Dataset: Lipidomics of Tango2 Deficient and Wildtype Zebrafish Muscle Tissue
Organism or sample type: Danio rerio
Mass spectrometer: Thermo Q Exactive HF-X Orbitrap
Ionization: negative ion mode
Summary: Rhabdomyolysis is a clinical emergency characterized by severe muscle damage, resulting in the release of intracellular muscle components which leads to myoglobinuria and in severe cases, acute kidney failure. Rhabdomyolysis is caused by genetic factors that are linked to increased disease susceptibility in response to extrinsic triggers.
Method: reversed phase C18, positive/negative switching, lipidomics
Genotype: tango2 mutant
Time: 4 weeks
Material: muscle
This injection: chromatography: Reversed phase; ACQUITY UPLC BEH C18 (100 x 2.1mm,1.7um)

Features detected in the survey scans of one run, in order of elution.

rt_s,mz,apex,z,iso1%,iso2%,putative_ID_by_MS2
643,991.514,1.3e6,-,-,-,
645,582.512,1.1e7,1,37,7,
645,536.506,1.0e7,1,35,9,
645,736.531,2.8e6,1,42,-,
645,572.483,2.6e6,-,-,-,
645,1508.109,2.0e6,1,115,55,
646,748.531,3.2e7,1,49,-,C43H76NO7P [M-H]-
646,715.579,5.3e6,1,42,-,
646,775.601,4.4e6,1,39,-,SM 36:1;O2; C41H83N2O6P [M+HCOO]-
646,762.543,3.0e6,1,51,-,C44H77NO7P-
646,635.601,1.3e6,-,-,-,
647,810.568,1.9e7,1,53,14,
647,784.552,1.9e7,1,52,12,
647,856.610,1.1e7,1,55,16,PC 38:3; C46H86NO8P [M+HCOO]-
647,778.543,8.6e6,1,44,-,
647,796.589,6.3e6,1,50,9,C45H84NO8P [M-H]-
647,1534.126,1.8e6,1,72,51,
649,863.571,3.5e6,1,41,-,
649,892.611,2.9e6,1,64,-,C50H87NO10P-
649,820.564,2.5e6,-,-,-,
649,754.544,2.2e6,1,36,-,PE 37:3; C42H78NO8P [M-H]-
649,847.585,1.9e6,1,64,-,
650,830.595,1.0e8,1,50,14,PC 36:2; C44H84NO8P [M+HCOO]-
650,770.573,4.7e7,1,47,11,
650,1616.190,3.2e6,1,82,50,
650,898.582,1.5e6,1,67,-,
651,1552.138,4.3e6,1,114,57,
651,690.510,3.2e6,1,40,-,PE 32:0; C37H74NO8P [M-H]-
651,1502.123,2.4e6,1,68,-,
651,1528.136,1.9e6,1,108,43,
651,1579.163,1.8e6,1,44,-,
651,691.663,1.5e6,1,44,-,
652,766.542,1.5e8,1,47,12,
652,1534.089,2.6e6,1,104,-,
652,1510.089,2.0e6,1,81,47,
652,1485.079,1.6e6,1,72,-,
652,784.516,1.5e6,1,45,-,
652,953.476,1.4e6,1,49,-,
654,716.526,5.5e7,1,43,-,PE 34:1; C39H76NO8P [M-H]-
654,732.557,1.0e7,1,47,12,
654,864.616,7.2e6,1,49,20,
654,1540.139,2.3e6,1,100,-,
654,794.587,2.2e6,-,-,-,
654,1490.123,2.0e6,1,84,-,
654,1516.134,2.0e6,-,-,-,
654,1514.121,1.6e6,1,75,-,
655,818.595,4.5e7,-,-,-,
655,906.626,3.1e6,1,58,-,C51H89NO10P-
655,840.615,1.5e6,-,-,-,
656,820.593,1.6e7,1,45,14,
656,808.567,1.5e6,-,-,-,
658,880.610,3.4e7,1,52,18,
658,1034.690,6.9e6,1,77,28,
658,581.528,4.9e6,1,47,9,
658,974.668,2.2e6,1,58,-,
658,800.566,1.4e6,-,-,-,
659,620.528,2.4e6,1,39,-,
659,574.522,2.2e6,-,-,-,
659,797.592,1.7e6,-,-,-,
659,1610.161,1.6e6,1,103,63,
660,774.547,1.3e8,1,52,-,
660,762.546,5.3e6,1,56,-,C44H77NO7P-
660,842.534,3.0e6,1,69,-,
660,1548.143,2.4e6,1,92,-,
660,826.561,2.3e6,1,59,-,C43H82NNaO10P-
660,689.648,2.2e6,1,40,-,
660,584.528,2.0e6,1,40,-,
660,538.522,1.7e6,1,32,-,
660,1522.127,1.5e6,1,76,45,
660,218.906,1.4e6,-,-,-,
662,742.542,6.3e7,1,45,-,
662,792.581,1.7e7,1,46,-,
662,750.547,5.4e6,1,49,-,
662,810.531,2.2e6,1,54,-,
662,1137.767,1.8e6,-,-,-,
662,686.516,1.5e6,1,46,-,
663,758.573,2.3e7,1,46,13,C42H82NO8P [M-H]-
663,819.599,2.2e7,-,-,-,
663,788.586,3.0e6,1,41,-,
663,728.563,2.1e6,1,33,-,C41H80NO7P [M-H]-
663,1517.141,1.8e6,-,-,-,
663,1281.809,1.3e6,1,66,-,
664,1089.745,1.7e6,1,51,-,
667,776.562,3.6e7,1,50,18,
667,789.619,1.6e6,-,-,-,
668,798.568,3.2e6,1,52,-,
668,764.587,3.0e6,1,54,12,
668,979.493,2.6e6,1,54,-,
668,704.562,2.0e6,1,45,-,C39H79NO7P-
668,840.617,1.7e6,1,63,-,
668,904.621,1.7e6,1,59,-,
668,729.591,1.4e6,-,-,-,
670,792.558,1.7e8,1,50,16,
670,790.601,9.4e6,1,55,-,
670,860.545,5.1e6,1,58,30,C46H80NNaO10P-
670,730.579,4.8e6,1,43,-,
670,1586.120,4.0e6,1,92,55,
670,906.627,3.0e6,1,59,-,C50H88NO8P [M+HCOO]-
670,844.570,2.2e6,1,51,-,
670,703.663,1.9e6,1,49,-,
670,850.518,1.5e6,1,45,40,
670,892.483,1.3e6,1,64,-,
670,1538.160,1.3e6,1,101,61,
671,768.558,2.2e7,1,46,-,PE 38:3; C43H80NO8P [M-H]-
671,836.547,5.8e6,1,44,20,
671,844.612,4.1e6,1,54,37,
671,882.625,2.7e6,1,57,-,
671,784.589,2.0e6,1,41,-,
671,788.627,1.9e6,-,-,-,
672,878.605,3.8e6,1,51,-,
674,633.621,7.3e6,1,49,12,
674,780.558,4.1e6,1,52,-,
675,750.547,2.2e7,1,48,12,C43H78NO7P [M-H]-
675,730.542,7.9e6,1,47,-,PE 35:1; C40H78NO8P [M-H]-
675,888.627,3.8e6,1,59,19,
676,764.563,1.5e6,1,51,-,
676,1295.826,1.4e6,1,71,-,
678,700.531,8.6e6,1,41,11,C39H76NO7P [M-H]-
678,862.609,4.4e6,1,48,24,
678,663.632,3.7e6,1,53,15,
678,900.638,1.6e6,1,53,-,
679,1235.803,1.5e6,1,66,-,
680,788.564,2.5e6,1,54,21,
680,1151.784,1.7e6,1,59,-,
682,858.626,1.0e7,1,48,-,C46H88NO8P [M+HCOO]-
682,818.572,7.2e6,1,60,21,
682,798.605,4.5e6,1,47,14,C45H86NO8P [M-H]-
683,806.595,4.9e7,1,51,14,
683,746.573,2.6e7,1,45,11,
683,794.574,8.0e6,1,51,23,
683,782.573,2.3e6,1,42,-,
683,756.558,2.2e6,1,46,-,PE 37:2; C42H80NO8P [M-H]-
683,866.631,2.1e6,1,59,-,
684,832.611,1.8e8,1,52,16,
684,772.589,9.0e7,1,48,12,C43H84NO8P [M-H]-
684,1620.219,8.1e6,1,96,56,
684,829.648,7.8e6,1,53,11,SM 40:2;O2; C45H89N2O6P [M+HCOO]-
684,769.626,6.7e6,-,-,-,
684,822.581,5.8e6,1,68,47,
684,726.547,4.7e6,1,36,8,C41H78NO7P [M-H]-
684,1594.204,4.5e6,1,94,52,
684,849.601,3.7e6,1,50,17,
684,900.597,2.9e6,1,52,-,
684,1610.193,1.4e6,1,98,96,
686,802.644,2.4e6,-,-,-,
686,647.637,1.7e6,1,48,29,
687,1036.704,3.3e6,1,70,29,
687,838.600,2.4e6,1,41,-,C45H86NNaO9P-
687,802.578,1.7e6,1,36,-,
688,803.631,1.4e7,1,45,14,
688,743.610,1.4e7,1,48,18,
688,860.635,1.4e6,1,44,-,
688,1600.197,1.3e6,1,97,-,
690,812.584,4.3e7,1,51,15,
690,776.563,3.4e7,1,52,-,C45H80NO7P [M-H]-
690,855.663,5.3e6,1,57,17,SM 42:3;O2; C47H91N2O6P [M+HCOO]-
690,770.623,4.8e6,1,44,-,
690,610.543,4.8e6,1,33,-,
690,795.641,4.6e6,1,52,15,
690,564.538,3.4e6,1,40,-,
690,892.620,1.9e6,1,64,-,
690,677.647,1.5e6,1,57,-,
690,880.571,1.4e6,1,66,-,
690,816.623,1.3e6,1,42,-,
694,1062.721,4.4e7,1,71,24,C63H101NO10P-
694,1002.699,1.3e7,1,73,23,
694,770.574,6.1e6,1,41,-,PE 38:2; C43H82NO8P [M-H]-
694,1052.692,2.9e6,1,63,48,
694,1079.711,1.9e6,1,61,-,
694,795.577,1.5e6,-,-,-,
694,1130.709,1.5e6,1,82,-,
695,718.542,3.7e6,1,49,-,PE 34:0; C39H78NO8P [M-H]-
695,747.387,2.3e6,1,39,94,
695,733.709,1.7e6,1,45,-,
695,1762.279,1.7e6,1,115,55,
696,744.558,7.3e7,1,47,12,
696,812.547,3.3e6,1,45,-,
696,876.626,2.2e6,1,57,-,
696,796.575,2.0e6,-,-,-,
696,931.493,1.3e6,1,61,-,
698,867.663,2.6e6,1,54,15,
699,807.643,2.1e6,1,49,20,
699,1165.799,1.3e6,1,65,40,
701,802.578,2.3e6,1,51,-,
701,1117.776,1.6e6,1,72,-,
702,781.625,1.8e6,1,53,-,
703,778.576,6.3e6,1,48,-,C45H82NO7P [M-H]-
703,609.560,6.2e6,1,38,10,
703,846.627,4.7e6,1,54,18,
703,820.612,4.4e6,1,50,-,PC 35:0; C43H86NO8P [M+HCOO]-
703,714.547,3.4e6,1,50,11,C40H78NO7P [M-H]-
703,786.604,2.4e6,1,48,12,
703,784.636,2.2e6,1,40,-,
703,760.589,2.2e6,1,42,18,
703,841.647,2.0e6,-,-,-,C47H90N2O8P-
703,563.555,1.7e6,1,31,19,C36H71N2O2-
705,783.642,1.4e6,-,-,-,
705,737.597,1.3e6,1,46,-,
706,843.665,1.5e6,1,45,-,
707,906.637,5.3e6,1,55,24,
